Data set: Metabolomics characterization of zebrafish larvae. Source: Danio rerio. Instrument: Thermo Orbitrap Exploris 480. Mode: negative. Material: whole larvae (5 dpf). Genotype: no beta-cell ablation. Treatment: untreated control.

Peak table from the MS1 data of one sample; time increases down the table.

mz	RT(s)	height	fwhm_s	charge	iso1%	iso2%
119.035	766	7.3e5	17	-	-	-
236.992	767	1.1e5	42	-	-	-
116.929	768	7.5e5	33	-	-	-
91.004	769	1.0e5	139	-	-	-
97.041	769	6.7e4	14	-	-	-
143.916	771	3.3e5	54	-	-	-
273.891	771	2.0e5	39	-	-	-
187.010	772	5.4e5	42	1	12	15
158.939	772	2.2e5	34	-	-	-
192.911	772	1.1e5	37	-	-	-
174.992	772	7.5e4	64	-	-	-
143.071	772	6.7e4	147	-	-	-
157.087	773	1.1e5	147	-	-	-
117.929	774	9.0e4	20	-	-	-
116.929	774	7.4e5	13	-	-	-
195.906	774	3.7e5	42	-	-	-
196.903	774	1.1e5	41	-	-	-
272.883	775	3.2e5	42	-	-	-
112.986	775	3.0e5	9	-	-	-
172.994	775	6.9e4	41	-	-	-
273.883	775	6.3e4	25	-	-	-
185.963	777	1.8e5	52	-	-	-
315.938	777	6.4e4	41	1	29	-
119.035	777	6.9e5	6	-	-	-
96.970	778	3.7e5	4	-	-	-
121.029	778	3.2e5	5	-	-	-
140.986	780	1.8e5	40	-	-	-
105.019	780	1.4e5	60	-	-	-
89.024	780	1.8e5	70	-	-	-
120.032	781	2.6e5	14	-	-	-
93.021	781	1.5e5	27	-	-	-
485.069	782	6.7e4	3	-	-	-
126.965	790	3.0e5	3	-	-	-
93.021	791	1.0e5	6	-	-	-
121.016	791	7.2e4	78	-	-	-
93.021	795	8.4e4	6	-	-	-
120.032	801	2.1e5	10	-	-	-
126.965	811	3.9e5	15	-	-	-
120.032	811	2.4e5	37	-	-	-
80.002	811	8.0e4	29	-	-	-
202.089	811	7.9e4	15	-	-	-
147.959	812	1.3e5	97	-	-	-
126.965	814	3.3e5	7	-	-	-
126.965	826	3.2e5	7	-	-	-
93.021	826	7.7e4	10	-	-	-
93.021	830	1.0e5	10	-	-	-
126.965	831	3.7e5	3	-	-	-
126.965	838	3.3e5	6	-	-	-
126.965	841	3.0e5	24	-	-	-
120.032	841	1.9e5	8	-	-	-
93.021	841	7.8e4	6	-	-	-
93.021	847	8.2e4	10	-	-	-
120.032	851	1.9e5	14	-	-	-
93.021	861	9.7e4	8	-	-	-
126.965	867	3.2e5	7	-	-	-
120.032	870	2.0e5	8	-	-	-
126.965	871	3.4e5	8	-	-	-
147.959	871	1.3e5	14	-	-	-
93.021	871	1.1e5	7	1	6	-
121.016	871	6.0e4	111	-	-	-
120.032	876	2.0e5	7	-	-	-
93.021	876	9.2e4	4	-	-	-
80.002	876	6.1e4	12	-	-	-
93.021	885	8.9e4	13	-	-	-
126.965	886	3.0e5	9	-	-	-
120.032	887	1.7e5	11	-	-	-
126.965	891	3.0e5	9	-	-	-
120.032	892	1.6e5	8	-	-	-
93.021	892	7.4e4	6	-	-	-
126.965	901	3.3e5	8	-	-	-
147.959	901	1.3e5	20	-	-	-
93.021	901	9.6e4	8	-	-	-
80.002	901	7.1e4	6	-	-	-
80.002	905	6.8e4	3	-	-	-
93.021	906	1.0e5	10	-	-	-
93.021	916	7.4e4	3	-	-	-
126.965	921	3.2e5	18	-	-	-
93.021	921	1.1e5	23	-	-	-
126.965	924	2.9e5	7	-	-	-
80.002	926	6.0e4	4	-	-	-
126.965	931	3.4e5	3	-	-	-
120.032	931	2.2e5	37	-	-	-
147.959	931	1.3e5	87	-	-	-
80.002	931	8.6e4	6	-	-	-
126.965	936	3.3e5	6	-	-	-
120.032	936	2.1e5	10	-	-	-
80.002	936	6.9e4	3	-	-	-
126.965	941	3.1e5	7	-	-	-
93.021	941	7.5e4	3	-	-	-
93.021	946	7.8e4	16	-	-	-
126.965	948	3.3e5	9	-	-	-
120.032	956	1.8e5	19	-	-	-
120.032	966	2.1e5	16	-	-	-
93.021	966	1.0e5	10	-	-	-
80.002	966	7.7e4	19	-	-	-
93.021	977	5.9e4	8	-	-	-
93.021	981	8.6e4	8	-	-	-
93.021	991	9.9e4	6	1	7	-
93.021	996	9.5e4	13	-	-	-
80.002	996	6.5e4	11	-	-	-
120.032	1016	2.0e5	20	-	-	-
93.021	1016	6.7e4	9	-	-	-
